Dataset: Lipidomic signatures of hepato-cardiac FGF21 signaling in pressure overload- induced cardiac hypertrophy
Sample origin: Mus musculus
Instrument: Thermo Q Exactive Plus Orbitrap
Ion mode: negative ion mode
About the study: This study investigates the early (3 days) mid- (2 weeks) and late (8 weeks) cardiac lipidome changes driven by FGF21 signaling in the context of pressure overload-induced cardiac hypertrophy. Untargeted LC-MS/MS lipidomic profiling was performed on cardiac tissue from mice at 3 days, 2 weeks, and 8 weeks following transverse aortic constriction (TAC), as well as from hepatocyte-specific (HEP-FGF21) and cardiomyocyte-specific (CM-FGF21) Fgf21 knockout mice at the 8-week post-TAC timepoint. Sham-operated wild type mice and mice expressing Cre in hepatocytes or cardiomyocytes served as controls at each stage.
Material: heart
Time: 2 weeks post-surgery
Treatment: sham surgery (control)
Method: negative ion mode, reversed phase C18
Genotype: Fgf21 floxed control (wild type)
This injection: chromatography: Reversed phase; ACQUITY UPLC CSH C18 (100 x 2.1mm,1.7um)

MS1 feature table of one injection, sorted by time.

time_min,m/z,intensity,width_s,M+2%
9.16,824.583,7.4e4,11,-
9.16,287.013,7.2e4,17,-
9.17,834.567,2.5e5,14,-
9.17,828.633,1.2e5,12,-
9.17,433.012,1.1e5,35,-
9.17,186.998,1.0e5,21,-
9.17,205.009,8.7e4,48,-
9.17,417.017,8.2e4,31,-
9.17,471.009,6.7e4,29,-
9.18,437.024,1.1e5,39,-
9.18,537.018,8.1e4,31,-
9.19,599.501,2.0e5,8,-
9.19,697.492,1.5e5,8,-
9.19,170.986,1.5e5,52,-
9.19,842.593,1.2e5,14,-
9.19,226.994,1.1e5,14,-
9.19,176.997,1.0e5,30,-
9.19,300.992,9.6e4,32,-
9.19,583.040,8.8e4,42,-
9.19,385.012,6.7e4,33,-
9.19,164.996,6.6e4,40,-
9.20,827.629,2.2e5,10,-
9.20,851.564,1.5e5,25,-
9.20,265.011,9.0e4,42,-
9.20,180.988,8.4e4,62,-
9.20,332.999,7.6e4,37,-
9.20,499.021,6.6e4,27,-
9.20,435.008,6.4e4,22,-
9.22,909.459,2.4e5,8,-
9.22,650.498,2.1e5,8,-
9.22,355.020,1.7e5,35,-
9.22,218.988,1.3e5,39,-
9.22,273.017,1.3e5,35,-
9.22,250.995,1.2e5,47,-
9.22,835.570,1.2e5,14,-
9.22,744.542,1.2e5,8,-
9.22,864.614,9.2e4,10,-
9.22,297.163,8.4e4,31,-
9.22,369.036,7.9e4,45,-
9.22,236.999,6.9e4,8,-
9.22,826.562,6.7e4,31,-
9.22,449.007,6.3e4,13,-
9.23,696.488,2.9e5,8,-
9.23,1087.740,1.1e5,5,-
9.23,230.988,9.9e4,8,-
9.23,435.028,8.1e4,37,-
9.23,572.482,7.8e4,8,-
9.23,463.003,6.3e4,15,-
9.24,481.013,7.7e4,14,-
9.24,243.008,6.9e4,21,-
9.25,399.027,7.8e4,6,-
9.25,367.020,6.7e4,8,-
9.26,320.998,9.8e4,17,-
9.26,501.036,8.4e4,46,-
9.26,215.013,7.6e4,37,-
9.26,485.025,7.1e4,42,-
9.26,505.012,7.1e4,45,-
9.26,549.038,6.9e4,12,-
9.27,763.539,1.7e5,13,-
9.27,367.004,8.6e4,13,-
9.27,839.600,7.3e4,16,-
9.27,575.053,7.1e4,37,-
9.27,375.009,6.9e4,9,-
9.27,234.983,6.8e4,12,-
9.27,850.470,6.6e4,10,-
9.28,860.455,3.4e5,10,-
9.28,511.040,7.9e4,41,-
9.28,313.012,6.6e4,31,-
9.29,838.561,3.1e5,32,-
9.29,863.566,2.2e5,29,-
9.29,507.029,7.3e4,13,-
9.30,838.597,1.6e5,15,-
9.30,1004.524,1.2e5,13,-
9.30,212.910,7.6e4,11,-
9.30,631.041,7.0e4,12,-
9.30,224.998,6.5e4,5,-
9.31,1002.523,1.1e5,10,-
9.31,862.460,7.3e4,8,-
9.32,787.550,1.4e5,6,-
9.32,824.454,1.3e5,12,-
9.32,579.028,9.7e4,21,-
9.32,922.580,8.1e4,10,-
9.32,285.001,7.5e4,13,-
9.32,559.041,6.8e4,14,-
9.33,1003.522,1.9e5,11,-
9.33,968.569,1.4e5,10,-
9.33,331.023,8.2e4,14,-
9.33,859.531,7.6e4,7,-
9.33,689.026,6.7e4,4,-
9.33,733.051,6.4e4,7,-
9.34,862.598,1.3e5,10,-
9.34,647.053,9.0e4,15,-
9.34,463.023,8.6e4,20,-
9.34,489.038,8.1e4,5,-
9.34,443.016,7.8e4,13,-
9.34,930.431,6.8e4,6,-
9.35,795.553,1.2e5,4,-
9.35,844.564,1.0e5,9,-
9.35,599.035,7.1e4,10,-
9.35,477.038,7.0e4,16,-
